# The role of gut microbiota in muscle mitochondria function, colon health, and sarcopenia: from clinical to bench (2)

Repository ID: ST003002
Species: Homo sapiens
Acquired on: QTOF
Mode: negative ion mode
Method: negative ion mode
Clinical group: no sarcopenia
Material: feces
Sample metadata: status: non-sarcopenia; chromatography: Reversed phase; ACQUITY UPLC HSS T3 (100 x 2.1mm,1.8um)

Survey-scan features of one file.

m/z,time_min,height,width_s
403.188,4.46,8.2e2,3
217.851,4.46,4.4e2,14
279.123,4.46,3.8e2,2
482.285,4.46,3.5e2,4
203.886,4.46,3.3e2,7
430.207,4.47,8.6e2,3
179.841,4.47,5.2e2,14
233.139,4.47,4.0e2,14
385.165,4.47,3.6e2,3
514.892,4.47,3.5e2,14
209.949,4.48,1.5e3,15
146.058,4.48,5.6e2,2
201.889,4.48,5.0e2,10
280.124,4.48,4.2e2,2
299.018,4.48,3.4e2,6
145.862,4.48,2.9e2,3
343.118,4.48,2.9e2,2
220.115,4.48,1.1e3,2
447.204,4.49,1.6e3,3
392.098,4.49,1.3e3,4
229.108,4.49,5.9e2,3
390.082,4.49,3.9e2,2
194.955,4.49,3.5e2,6
243.124,4.49,3.4e2,11
185.118,4.49,3.2e2,2
349.176,4.50,5.0e2,7
144.045,4.51,1.0e3,3
501.175,4.51,9.6e2,4
273.170,4.51,3.9e2,8
253.827,4.51,3.6e2,14
379.139,4.53,6.6e2,3
119.947,4.53,4.2e2,16
605.296,4.53,4.1e2,7
201.025,4.53,3.5e2,7
404.098,4.53,1.0e3,3
405.867,4.53,8.2e2,5
401.856,4.53,2.9e2,3
288.014,4.54,1.4e3,7
319.190,4.54,1.3e3,3
403.869,4.54,1.1e3,5
